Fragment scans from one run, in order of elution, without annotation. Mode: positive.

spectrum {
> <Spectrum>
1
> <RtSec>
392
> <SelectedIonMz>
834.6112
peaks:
834.605 | 100
348.036 | 21
385.142 | 21
437.186 | 21
183.214 | 20
245.119 | 20
832.503 | 20
446.730 | 20
667.251 | 19
346.111 | 18
604.299 | 17
136.114 | 17
768.259 | 17
413.232 | 16
689.246 | 16
731.354 | 16
191.104 | 16
726.346 | 16
585.363 | 16
384.216 | 15
395.289 | 15
643.484 | 15
}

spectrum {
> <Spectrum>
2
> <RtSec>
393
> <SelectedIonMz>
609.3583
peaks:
609.357 | 100
606.428 | 16
605.423 | 8
607.420 | 8
330.222 | 6
519.296 | 6
301.300 | 6
266.129 | 6
235.190 | 6
353.141 | 6
391.262 | 6
532.335 | 6
196.080 | 5
200.066 | 5
588.815 | 5
202.090 | 5
594.371 | 5
133.080 | 5
428.271 | 5
534.261 | 5
291.198 | 5
301.127 | 5
}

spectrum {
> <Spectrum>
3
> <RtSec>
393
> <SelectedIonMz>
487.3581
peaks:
487.357 | 100
485.287 | 10
485.337 | 10
207.169 | 7
336.717 | 7
196.136 | 7
308.187 | 7
127.031 | 6
334.312 | 6
249.192 | 6
393.143 | 6
331.288 | 6
234.211 | 6
323.099 | 6
236.094 | 5
267.046 | 5
293.250 | 5
468.240 | 5
469.317 | 5
295.175 | 5
448.363 | 5
400.183 | 5
}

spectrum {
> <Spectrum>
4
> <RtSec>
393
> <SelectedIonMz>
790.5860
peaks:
790.585 | 100
786.489 | 18
286.109 | 15
787.492 | 14
641.253 | 12
693.814 | 12
93.095 | 11
133.083 | 11
293.205 | 11
323.215 | 10
507.315 | 10
554.967 | 10
426.346 | 10
430.271 | 10
491.163 | 10
608.233 | 10
774.546 | 10
397.238 | 10
645.651 | 10
365.166 | 9
437.335 | 9
557.370 | 9
}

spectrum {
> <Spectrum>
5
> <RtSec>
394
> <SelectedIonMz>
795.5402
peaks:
795.542 | 100
714.341 | 3
792.569 | 2
481.205 | 2
791.552 | 2
176.030 | 2
292.204 | 2
229.161 | 2
782.373 | 2
793.565 | 2
668.820 | 2
335.919 | 2
174.022 | 2
529.322 | 2
625.370 | 2
790.606 | 2
425.183 | 2
459.111 | 2
706.892 | 2
224.115 | 2
277.273 | 2
174.042 | 2
}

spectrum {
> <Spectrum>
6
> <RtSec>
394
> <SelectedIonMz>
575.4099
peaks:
575.409 | 100
303.186 | 8
273.198 | 4
573.385 | 4
501.209 | 4
352.255 | 4
571.880 | 4
555.365 | 4
572.446 | 4
163.132 | 4
560.221 | 4
470.374 | 4
571.185 | 4
200.108 | 4
304.928 | 3
349.131 | 3
417.153 | 3
495.106 | 3
564.814 | 3
571.385 | 3
159.110 | 3
290.200 | 3
}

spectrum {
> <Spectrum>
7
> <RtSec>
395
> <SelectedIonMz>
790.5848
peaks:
790.583 | 100
773.562 | 23
303.210 | 20
775.629 | 18
788.414 | 18
459.371 | 18
779.448 | 18
469.299 | 18
528.361 | 17
428.222 | 16
608.847 | 16
113.130 | 16
357.117 | 16
308.221 | 15
496.311 | 15
751.175 | 15
296.181 | 15
312.239 | 15
393.265 | 15
524.347 | 15
707.490 | 15
131.060 | 15
}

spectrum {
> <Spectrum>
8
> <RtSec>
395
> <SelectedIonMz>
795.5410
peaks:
795.540 | 100
792.594 | 4
791.587 | 3
760.527 | 3
628.236 | 3
234.123 | 2
487.729 | 2
663.473 | 2
287.015 | 2
782.312 | 2
489.277 | 2
695.461 | 2
304.195 | 2
558.329 | 2
573.213 | 2
671.175 | 2
133.087 | 2
629.264 | 2
745.367 | 2
172.000 | 2
316.297 | 2
367.135 | 2
}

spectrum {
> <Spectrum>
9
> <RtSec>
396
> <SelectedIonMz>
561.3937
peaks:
561.394 | 100
482.971 | 8
542.750 | 7
107.091 | 7
521.285 | 7
559.406 | 6
559.441 | 6
335.270 | 6
552.887 | 6
559.377 | 6
357.143 | 6
388.209 | 6
471.263 | 6
558.372 | 6
331.168 | 6
556.675 | 6
295.219 | 6
411.142 | 6
123.038 | 6
288.098 | 6
311.220 | 6
253.186 | 6
}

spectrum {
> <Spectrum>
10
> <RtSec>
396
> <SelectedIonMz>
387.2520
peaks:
387.254 | 100
177.108 | 20
317.209 | 13
318.214 | 12
385.241 | 12
385.173 | 12
139.032 | 12
380.200 | 11
243.168 | 10
330.221 | 10
384.239 | 10
145.098 | 10
253.214 | 10
373.158 | 10
290.220 | 10
333.734 | 10
353.184 | 10
370.659 | 10
384.751 | 10
385.660 | 10
155.094 | 9
177.053 | 9
}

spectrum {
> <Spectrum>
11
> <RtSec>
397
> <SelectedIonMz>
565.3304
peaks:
565.334 | 100
562.395 | 10
291.147 | 6
435.780 | 6
547.221 | 5
183.092 | 5
200.123 | 5
133.078 | 5
170.053 | 5
183.213 | 4
309.194 | 4
398.230 | 4
440.300 | 4
466.274 | 4
227.093 | 4
350.208 | 4
163.031 | 4
299.152 | 4
299.183 | 4
550.311 | 4
248.141 | 4
315.172 | 4
}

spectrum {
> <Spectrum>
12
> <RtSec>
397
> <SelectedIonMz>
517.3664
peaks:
517.370 | 100
417.239 | 16
495.939 | 9
515.837 | 8
166.028 | 7
266.107 | 7
405.228 | 7
189.084 | 6
134.099 | 6
206.125 | 6
436.184 | 6
515.413 | 6
253.218 | 6
337.201 | 6
357.174 | 6
122.065 | 6
239.092 | 6
503.298 | 6
119.088 | 6
445.146 | 6
484.215 | 6
253.047 | 5
}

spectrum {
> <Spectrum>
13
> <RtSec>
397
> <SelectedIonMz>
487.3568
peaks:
487.360 | 100
293.175 | 8
444.742 | 7
291.229 | 7
199.123 | 7
159.088 | 7
226.946 | 7
309.252 | 6
345.046 | 6
103.054 | 6
376.183 | 6
145.091 | 6
203.079 | 6
220.176 | 6
413.710 | 6
468.223 | 6
485.373 | 6
446.221 | 6
144.076 | 6
326.937 | 6
402.168 | 5
468.300 | 5
}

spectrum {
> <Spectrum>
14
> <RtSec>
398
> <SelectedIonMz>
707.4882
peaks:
707.491 | 100
703.526 | 3
704.541 | 2
267.876 | 1
699.047 | 1
606.292 | 1
382.218 | 1
478.203 | 1
377.180 | 1
635.208 | 1
382.276 | 1
224.136 | 1
341.212 | 1
455.792 | 1
261.262 | 1
440.155 | 1
587.296 | 1
705.527 | 1
365.151 | 1
368.212 | 1
655.878 | 1
167.066 | 1
}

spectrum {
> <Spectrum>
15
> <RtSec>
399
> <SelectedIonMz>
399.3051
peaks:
399.307 | 100
166.087 | 23
120.077 | 17
103.054 | 15
105.070 | 12
205.072 | 11
186.923 | 10
275.101 | 10
131.051 | 9
231.097 | 9
241.140 | 9
147.114 | 9
150.103 | 9
397.739 | 8
145.098 | 8
155.080 | 8
233.187 | 8
365.231 | 8
397.337 | 8
167.090 | 8
323.857 | 7
189.172 | 7
}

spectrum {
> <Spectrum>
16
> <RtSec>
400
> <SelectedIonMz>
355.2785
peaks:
355.280 | 100
353.744 | 10
275.153 | 9
331.035 | 9
332.318 | 9
302.310 | 8
177.162 | 8
267.137 | 8
266.705 | 8
297.296 | 8
230.918 | 7
258.218 | 7
281.108 | 7
268.166 | 7
296.189 | 7
142.162 | 7
312.725 | 7
336.285 | 7
353.142 | 7
288.910 | 7
320.274 | 7
173.059 | 7
}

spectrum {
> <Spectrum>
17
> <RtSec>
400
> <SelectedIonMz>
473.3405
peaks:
473.345 | 100
454.492 | 8
434.228 | 7
426.236 | 7
254.144 | 7
342.212 | 7
465.346 | 6
285.194 | 6
179.102 | 6
243.153 | 6
333.189 | 6
105.070 | 6
211.119 | 6
307.011 | 6
154.134 | 5
175.086 | 5
177.115 | 5
166.087 | 5
257.189 | 5
351.696 | 5
373.201 | 5
471.753 | 5
}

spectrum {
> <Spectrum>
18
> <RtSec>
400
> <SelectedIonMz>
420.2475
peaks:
420.248 | 100
330.192 | 7
402.247 | 6
162.973 | 6
150.020 | 6
325.298 | 5
351.203 | 5
413.184 | 5
135.111 | 5
377.330 | 5
284.126 | 5
393.183 | 5
149.091 | 5
156.027 | 5
239.147 | 5
359.197 | 5
418.287 | 5
119.084 | 4
296.141 | 4
337.179 | 4
167.120 | 4
182.076 | 4
}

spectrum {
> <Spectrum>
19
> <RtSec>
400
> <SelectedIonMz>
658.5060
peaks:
658.513 | 100
641.477 | 39
655.377 | 27
361.206 | 25
642.483 | 24
160.079 | 23
365.231 | 22
604.010 | 22
177.110 | 21
412.020 | 21
656.470 | 20
656.934 | 17
388.175 | 17
137.061 | 17
290.160 | 17
249.161 | 16
491.270 | 16
530.254 | 16
656.307 | 16
265.958 | 16
523.729 | 16
131.074 | 16
}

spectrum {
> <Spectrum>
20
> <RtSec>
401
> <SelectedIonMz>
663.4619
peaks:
663.464 | 100
321.206 | 2
645.434 | 1
533.365 | 1
661.207 | 1
239.104 | 1
661.452 | 1
656.602 | 1
446.444 | 1
377.311 | 1
658.868 | 1
555.334 | 1
643.481 | 1
482.353 | 1
510.090 | 1
660.514 | 1
660.367 | 1
370.242 | 1
521.158 | 1
661.886 | 1
614.257 | 1
105.066 | 1
}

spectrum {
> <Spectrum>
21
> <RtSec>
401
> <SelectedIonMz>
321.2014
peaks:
321.203 | 100
289.716 | 6
147.010 | 6
160.132 | 5
306.185 | 5
233.074 | 4
301.207 | 4
319.221 | 4
281.232 | 4
177.157 | 4
245.094 | 3
}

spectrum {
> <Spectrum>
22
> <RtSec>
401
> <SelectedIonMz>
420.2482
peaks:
420.249 | 100
387.755 | 12
358.119 | 7
380.193 | 7
308.117 | 6
193.016 | 6
189.071 | 6
298.189 | 6
311.227 | 6
349.210 | 6
177.104 | 5
297.152 | 5
411.288 | 5
182.998 | 5
284.730 | 5
305.169 | 5
418.000 | 5
418.152 | 5
365.162 | 5
183.214 | 5
330.170 | 5
398.696 | 5
}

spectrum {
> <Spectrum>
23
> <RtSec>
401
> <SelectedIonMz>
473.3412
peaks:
473.342 | 100
373.212 | 25
471.371 | 19
468.262 | 18
175.094 | 17
378.250 | 17
160.152 | 15
432.231 | 15
164.041 | 15
221.137 | 15
296.158 | 14
140.067 | 14
188.103 | 14
301.715 | 14
470.757 | 14
455.239 | 13
210.116 | 13
307.164 | 13
317.197 | 13
336.215 | 13
156.065 | 13
135.117 | 12
}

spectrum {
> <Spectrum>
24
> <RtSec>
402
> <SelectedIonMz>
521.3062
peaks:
521.307 | 100
426.158 | 7
497.350 | 6
454.169 | 6
183.074 | 6
357.219 | 6
191.184 | 6
329.151 | 6
433.291 | 6
184.062 | 5
265.192 | 5
265.247 | 5
183.055 | 5
155.030 | 5
105.070 | 5
399.165 | 5
313.158 | 5
510.342 | 5
213.145 | 5
318.226 | 5
341.804 | 5
350.022 | 5
}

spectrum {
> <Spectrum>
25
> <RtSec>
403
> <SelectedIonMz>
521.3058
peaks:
521.306 | 100
519.376 | 9
214.143 | 8
432.376 | 7
518.235 | 7
150.094 | 7
161.128 | 7
302.269 | 7
179.118 | 7
233.183 | 7
271.147 | 7
373.351 | 7
373.732 | 7
239.080 | 6
281.215 | 6
100.073 | 6
321.208 | 6
457.237 | 6
165.139 | 6
437.278 | 6
450.263 | 6
228.103 | 6
}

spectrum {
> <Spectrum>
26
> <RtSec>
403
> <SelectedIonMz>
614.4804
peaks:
614.482 | 100
605.155 | 35
416.256 | 31
133.084 | 30
177.110 | 29
370.231 | 27
109.105 | 26
286.837 | 26
142.169 | 25
332.242 | 25
597.458 | 25
265.176 | 25
203.110 | 24
173.117 | 23
301.131 | 23
474.879 | 23
134.092 | 23
322.304 | 23
327.207 | 23
501.736 | 23
272.167 | 22
611.329 | 22
}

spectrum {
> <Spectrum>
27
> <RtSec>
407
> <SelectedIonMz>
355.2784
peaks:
355.279 | 100
293.206 | 10
295.222 | 7
235.199 | 5
294.208 | 5
304.796 | 4
315.179 | 4
306.742 | 4
313.157 | 4
252.164 | 3
316.105 | 3
316.672 | 3
229.161 | 3
149.022 | 3
329.184 | 3
338.360 | 3
228.198 | 3
258.195 | 3
296.226 | 3
332.223 | 3
109.100 | 3
240.238 | 3
}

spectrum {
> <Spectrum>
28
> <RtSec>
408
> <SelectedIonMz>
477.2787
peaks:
477.279 | 100
475.314 | 10
133.084 | 7
203.080 | 6
311.729 | 6
463.297 | 5
469.360 | 5
474.422 | 5
371.698 | 5
289.238 | 5
395.739 | 5
441.256 | 5
221.087 | 5
249.183 | 5
400.210 | 5
411.235 | 5
167.084 | 5
330.202 | 5
409.767 | 5
297.961 | 4
418.198 | 4
447.087 | 4
}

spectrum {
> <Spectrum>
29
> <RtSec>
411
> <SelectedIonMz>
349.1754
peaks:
349.175 | 100
329.210 | 13
279.275 | 10
347.223 | 10
166.107 | 10
151.096 | 9
187.143 | 9
175.149 | 9
260.175 | 9
215.102 | 8
235.199 | 8
293.294 | 8
254.226 | 8
345.260 | 8
307.164 | 8
273.185 | 7
166.929 | 7
291.072 | 7
253.227 | 7
340.190 | 7
236.924 | 7
253.205 | 7
}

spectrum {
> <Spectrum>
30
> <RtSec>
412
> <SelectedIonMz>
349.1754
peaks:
349.177 | 100
151.093 | 11
347.353 | 9
346.343 | 9
333.301 | 8
347.213 | 8
329.210 | 8
295.225 | 7
290.974 | 6
329.720 | 6
258.103 | 6
248.059 | 6
330.217 | 6
140.053 | 6
259.101 | 6
270.321 | 6
197.085 | 5
183.068 | 5
281.101 | 5
296.781 | 5
301.131 | 5
215.105 | 5
}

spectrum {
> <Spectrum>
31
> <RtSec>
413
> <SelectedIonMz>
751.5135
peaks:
751.518 | 100
748.543 | 8
488.723 | 8
293.175 | 7
126.053 | 7
463.309 | 6
270.213 | 6
384.216 | 6
317.223 | 6
669.547 | 6
682.386 | 6
425.246 | 6
675.346 | 6
335.223 | 5
318.208 | 5
395.107 | 5
400.338 | 5
221.077 | 5
563.208 | 5
607.370 | 5
264.146 | 5
621.807 | 5
}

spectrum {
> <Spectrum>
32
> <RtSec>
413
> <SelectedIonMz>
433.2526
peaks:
433.256 | 100
431.279 | 13
431.347 | 10
264.117 | 9
118.986 | 8
416.268 | 8
416.305 | 8
177.149 | 8
165.017 | 7
299.189 | 7
376.445 | 7
405.268 | 7
261.252 | 7
391.256 | 7
367.188 | 6
326.164 | 6
140.038 | 6
226.949 | 6
312.302 | 6
361.321 | 6
133.080 | 6
347.204 | 5
}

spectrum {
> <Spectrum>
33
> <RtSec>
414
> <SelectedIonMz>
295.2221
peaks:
295.223 | 100
293.206 | 11
163.040 | 6
149.023 | 5
160.130 | 5
158.960 | 4
293.239 | 4
226.943 | 4
284.180 | 4
163.868 | 3
258.110 | 3
117.961 | 3
229.050 | 3
293.273 | 3
135.009 | 3
164.039 | 3
258.173 | 3
265.134 | 3
169.151 | 2
183.142 | 2
123.014 | 2
161.138 | 2
}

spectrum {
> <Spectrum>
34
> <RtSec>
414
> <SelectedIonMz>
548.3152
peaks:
548.318 | 100
255.230 | 30
308.148 | 23
344.215 | 18
380.168 | 14
237.219 | 13
458.281 | 12
194.078 | 11
546.399 | 10
194.112 | 9
345.220 | 9
202.076 | 9
545.345 | 8
449.203 | 8
219.205 | 8
302.203 | 8
95.083 | 8
324.141 | 8
412.763 | 8
187.111 | 7
165.129 | 7
485.236 | 7
}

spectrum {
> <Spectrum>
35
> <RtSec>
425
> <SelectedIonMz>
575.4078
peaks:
575.411 | 100
535.196 | 21
573.505 | 16
572.429 | 15
373.158 | 12
97.099 | 11
180.166 | 11
381.206 | 11
459.252 | 11
419.160 | 11
422.177 | 11
492.890 | 10
248.128 | 10
431.747 | 10
470.288 | 10
496.360 | 10
179.912 | 10
293.168 | 10
349.188 | 10
395.281 | 10
432.831 | 10
500.047 | 10
}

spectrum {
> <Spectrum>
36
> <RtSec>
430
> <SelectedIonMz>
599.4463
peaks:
599.448 | 100
597.428 | 13
596.457 | 10
333.238 | 9
553.880 | 9
207.946 | 8
333.182 | 8
372.079 | 7
375.238 | 7
365.231 | 7
597.477 | 7
237.148 | 7
539.320 | 7
581.445 | 7
116.963 | 7
596.495 | 7
217.115 | 6
444.247 | 6
291.202 | 6
386.146 | 6
346.248 | 6
355.250 | 6
}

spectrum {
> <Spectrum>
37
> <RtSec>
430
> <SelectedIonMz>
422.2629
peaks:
422.263 | 100
239.147 | 9
420.288 | 9
214.915 | 7
133.101 | 7
288.924 | 6
404.787 | 6
188.069 | 6
280.154 | 6
296.185 | 6
327.992 | 6
159.121 | 5
300.696 | 5
419.743 | 5
154.159 | 5
217.156 | 5
283.178 | 5
320.242 | 5
355.866 | 5
267.098 | 5
405.348 | 5
419.167 | 5
}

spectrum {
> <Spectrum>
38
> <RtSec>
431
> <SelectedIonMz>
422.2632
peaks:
422.262 | 100
239.150 | 10
343.771 | 6
343.236 | 6
419.380 | 6
364.288 | 5
295.233 | 5
381.315 | 5
156.000 | 5
335.183 | 5
348.158 | 5
353.261 | 5
279.901 | 5
326.210 | 5
419.257 | 5
135.076 | 5
203.181 | 5
358.235 | 5
177.112 | 4
333.327 | 4
334.349 | 4
377.295 | 4
}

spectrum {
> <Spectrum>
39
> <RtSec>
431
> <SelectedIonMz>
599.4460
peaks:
599.446 | 100
458.267 | 13
583.428 | 13
597.415 | 12
498.149 | 11
480.983 | 11
403.119 | 11
458.216 | 10
596.709 | 10
105.035 | 10
379.238 | 9
482.272 | 9
560.830 | 9
415.261 | 9
177.109 | 9
180.067 | 9
432.206 | 9
560.326 | 9
569.878 | 9
233.134 | 8
501.388 | 8
573.667 | 8
}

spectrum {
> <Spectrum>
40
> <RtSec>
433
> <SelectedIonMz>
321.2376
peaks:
321.239 | 100
296.174 | 10
274.110 | 9
319.077 | 8
269.102 | 8
244.094 | 7
252.107 | 7
319.140 | 7
263.141 | 7
195.067 | 6
283.100 | 6
301.186 | 6
207.900 | 6
278.162 | 6
216.066 | 6
305.238 | 6
318.658 | 6
318.016 | 5
279.169 | 5
197.082 | 5
318.722 | 5
318.918 | 5
}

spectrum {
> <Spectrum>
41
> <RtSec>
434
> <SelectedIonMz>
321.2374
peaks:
321.238 | 100
319.225 | 10
319.263 | 8
163.087 | 7
275.113 | 7
319.128 | 6
257.224 | 6
162.980 | 6
223.163 | 6
274.107 | 6
279.036 | 6
299.083 | 6
291.157 | 5
215.040 | 5
283.167 | 5
251.128 | 5
208.946 | 5
252.101 | 5
263.082 | 5
259.123 | 5
301.214 | 5
308.910 | 5
}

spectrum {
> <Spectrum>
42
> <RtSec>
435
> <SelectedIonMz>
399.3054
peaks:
399.306 | 100
166.084 | 33
120.077 | 14
354.285 | 7
397.352 | 7
396.378 | 6
397.246 | 5
312.295 | 4
379.669 | 4
260.163 | 3
227.141 | 3
103.056 | 3
154.983 | 3
223.142 | 3
229.032 | 3
311.299 | 3
370.740 | 3
291.266 | 3
364.147 | 3
228.144 | 3
358.235 | 3
163.021 | 3
}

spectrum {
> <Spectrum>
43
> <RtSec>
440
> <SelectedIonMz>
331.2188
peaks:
331.221 | 100
293.205 | 9
329.211 | 8
329.168 | 6
197.977 | 6
329.070 | 6
204.119 | 6
328.198 | 6
157.124 | 6
225.211 | 5
298.200 | 5
313.218 | 4
200.171 | 4
229.131 | 4
301.999 | 4
142.164 | 4
269.244 | 4
}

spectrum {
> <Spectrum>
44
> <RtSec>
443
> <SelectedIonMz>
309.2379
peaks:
309.238 | 100
277.214 | 8
307.221 | 7
177.207 | 6
230.126 | 5
185.018 | 5
190.865 | 5
306.672 | 5
216.851 | 5
252.237 | 5
280.268 | 4
225.910 | 4
307.152 | 4
158.963 | 4
185.150 | 4
157.126 | 4
186.942 | 4
253.211 | 4
253.234 | 4
268.094 | 4
298.767 | 4
207.172 | 4
}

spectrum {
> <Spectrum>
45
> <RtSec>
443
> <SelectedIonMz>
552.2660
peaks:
552.268 | 100
461.240 | 70
463.219 | 68
550.340 | 36
465.222 | 36
306.115 | 34
505.271 | 32
337.282 | 31
479.671 | 31
519.741 | 28
550.284 | 27
275.916 | 26
541.838 | 26
446.238 | 25
450.240 | 25
481.163 | 25
407.238 | 24
495.253 | 24
543.837 | 24
173.059 | 23
339.134 | 23
486.148 | 23
}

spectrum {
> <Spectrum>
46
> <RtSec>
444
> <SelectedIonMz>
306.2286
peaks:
241.131 | 100
291.222 | 62
145.101 | 59
269.137 | 54
255.117 | 53
105.074 | 51
278.305 | 51
304.259 | 51
95.087 | 49
248.003 | 48
265.137 | 46
161.902 | 43
237.120 | 43
290.889 | 42
171.131 | 41
223.095 | 41
265.095 | 41
155.062 | 40
210.185 | 40
239.129 | 40
195.173 | 39
251.238 | 39
}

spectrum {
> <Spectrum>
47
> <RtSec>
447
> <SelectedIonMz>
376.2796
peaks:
376.282 | 100
166.085 | 19
195.123 | 8
341.752 | 7
164.151 | 6
120.079 | 6
103.050 | 5
219.099 | 5
330.278 | 5
361.199 | 5
331.277 | 5
207.141 | 5
70.083 | 4
211.122 | 4
121.079 | 4
304.710 | 4
130.026 | 4
237.240 | 4
262.183 | 4
291.888 | 4
262.915 | 4
333.178 | 4
}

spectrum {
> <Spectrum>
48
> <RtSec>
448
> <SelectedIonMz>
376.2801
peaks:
376.280 | 100
166.085 | 58
120.078 | 21
167.091 | 17
107.048 | 9
262.025 | 8
374.304 | 8
101.063 | 8
166.115 | 8
330.289 | 8
313.179 | 8
133.094 | 8
191.019 | 7
228.150 | 7
275.190 | 7
138.034 | 7
219.005 | 7
356.305 | 6
318.169 | 6
122.084 | 6
202.127 | 6
355.085 | 6
}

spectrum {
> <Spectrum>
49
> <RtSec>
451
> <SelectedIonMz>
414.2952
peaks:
414.296 | 100
411.370 | 21
412.373 | 15
132.101 | 10
342.290 | 6
371.214 | 6
366.335 | 5
107.086 | 4
332.245 | 4
368.784 | 4
411.208 | 4
177.120 | 3
201.135 | 3
341.333 | 3
381.327 | 3
223.127 | 3
412.298 | 3
201.160 | 3
348.125 | 3
374.194 | 3
343.144 | 3
107.968 | 3
}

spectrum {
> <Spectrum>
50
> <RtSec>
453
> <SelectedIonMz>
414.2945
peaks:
414.297 | 100
411.372 | 17
412.374 | 11
132.100 | 7
131.085 | 5
370.310 | 5
285.221 | 4
143.086 | 4
105.070 | 4
183.115 | 3
107.082 | 3
267.212 | 3
331.225 | 3
119.085 | 2
394.334 | 2
372.168 | 2
133.098 | 2
149.127 | 2
344.658 | 2
399.690 | 2
308.205 | 2
129.067 | 2
}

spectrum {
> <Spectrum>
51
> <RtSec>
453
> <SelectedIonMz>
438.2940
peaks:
438.294 | 100
436.278 | 30
288.248 | 12
306.101 | 11
411.321 | 11
397.671 | 11
144.083 | 10
207.118 | 10
328.249 | 9
147.001 | 9
227.123 | 9
398.207 | 9
331.133 | 9
335.322 | 9
135.004 | 8
156.102 | 8
188.092 | 8
421.319 | 8
183.098 | 8
352.297 | 8
269.164 | 8
350.890 | 8
}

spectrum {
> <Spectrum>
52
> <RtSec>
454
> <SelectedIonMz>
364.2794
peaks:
364.280 | 100
282.007 | 8
362.698 | 8
298.901 | 8
344.329 | 8
318.183 | 8
362.268 | 8
338.368 | 7
252.231 | 7
176.012 | 7
361.180 | 7
361.239 | 7
292.258 | 6
159.038 | 6
238.188 | 6
283.198 | 6
362.306 | 6
183.028 | 6
326.312 | 6
362.239 | 5
}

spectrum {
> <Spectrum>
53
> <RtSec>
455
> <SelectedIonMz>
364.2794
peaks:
364.279 | 100
362.190 | 13
362.272 | 13
212.097 | 9
311.174 | 8
195.123 | 7
193.982 | 7
327.225 | 7
271.232 | 7
147.073 | 7
224.210 | 7
226.953 | 7
109.100 | 7
188.062 | 6
314.674 | 6
286.310 | 6
105.062 | 6
283.207 | 6
159.963 | 6
287.325 | 6
303.079 | 5
305.154 | 5
}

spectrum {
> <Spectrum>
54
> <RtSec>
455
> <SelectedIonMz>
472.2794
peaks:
472.280 | 100
470.261 | 20
164.148 | 6
298.185 | 6
438.793 | 6
111.116 | 5
134.090 | 5
202.047 | 5
398.123 | 5
155.104 | 5
167.079 | 5
396.738 | 5
427.119 | 5
170.188 | 5
382.992 | 5
414.848 | 5
469.304 | 5
105.068 | 4
285.154 | 4
386.204 | 4
405.893 | 4
421.261 | 4
}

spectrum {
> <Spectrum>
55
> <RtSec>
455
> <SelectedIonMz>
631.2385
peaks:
631.238 | 100
509.254 | 43
510.251 | 29
511.248 | 19
537.246 | 19
538.246 | 18
552.271 | 13
535.274 | 12
73.041 | 11
620.587 | 10
289.197 | 10
629.344 | 10
417.206 | 10
366.205 | 9
367.196 | 9
494.255 | 9
524.289 | 9
239.172 | 9
370.142 | 9
420.248 | 9
525.258 | 9
600.371 | 9
}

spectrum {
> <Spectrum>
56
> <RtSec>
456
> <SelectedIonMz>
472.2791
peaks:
472.278 | 100
470.270 | 16
470.306 | 12
375.206 | 10
158.063 | 9
462.422 | 9
332.179 | 8
174.052 | 8
415.310 | 8
450.283 | 7
130.073 | 7
427.098 | 7
385.402 | 7
109.098 | 7
239.128 | 7
316.909 | 7
398.119 | 7
441.762 | 7
362.686 | 7
269.853 | 6
367.199 | 6
408.757 | 6
}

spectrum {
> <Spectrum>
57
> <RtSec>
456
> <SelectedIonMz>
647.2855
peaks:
647.291 | 100
573.331 | 52
575.330 | 48
645.287 | 32
574.329 | 31
609.301 | 29
501.377 | 16
537.354 | 16
611.310 | 15
376.282 | 15
539.370 | 14
612.317 | 14
224.950 | 11
131.080 | 11
474.098 | 11
630.472 | 11
614.315 | 10
610.318 | 10
264.120 | 10
613.310 | 10
288.918 | 9
645.442 | 9
}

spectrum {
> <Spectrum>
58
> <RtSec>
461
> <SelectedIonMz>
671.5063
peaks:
671.501 | 100
343.217 | 17
413.248 | 13
461.336 | 10
294.140 | 10
653.524 | 10
531.803 | 10
486.346 | 9
533.714 | 9
164.151 | 9
533.365 | 9
669.249 | 9
214.146 | 9
155.119 | 8
357.249 | 8
421.911 | 8
430.920 | 8
510.444 | 8
627.384 | 8
339.225 | 8
363.248 | 8
658.117 | 8
}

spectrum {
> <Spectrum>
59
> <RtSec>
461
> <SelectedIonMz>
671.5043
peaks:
671.503 | 100
668.407 | 11
669.428 | 10
226.942 | 9
184.131 | 9
174.097 | 8
250.193 | 7
537.912 | 7
309.996 | 7
470.268 | 7
509.452 | 7
236.144 | 7
231.130 | 7
585.734 | 7
289.696 | 7
398.306 | 7
418.289 | 7
667.497 | 7
450.237 | 6
610.922 | 6
302.255 | 6
344.743 | 6
}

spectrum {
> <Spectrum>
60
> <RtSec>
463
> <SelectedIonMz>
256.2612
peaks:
256.262 | 100
200.202 | 2
105.076 | 2
102.088 | 2
215.195 | 2
214.146 | 2
226.125 | 2
237.185 | 2
98.102 | 2
198.112 | 2
192.027 | 1
214.113 | 1
242.105 | 1
50.940 | 1
239.141 | 1
254.270 | 1
237.226 | 1
}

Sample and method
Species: Cyanobacteria
MS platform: maXis
Preparation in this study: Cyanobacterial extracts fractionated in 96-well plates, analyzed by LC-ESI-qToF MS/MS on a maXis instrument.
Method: LC-ESI-qToF MS/MS, maXis
Dataset: Cyanobacteria
MassIVE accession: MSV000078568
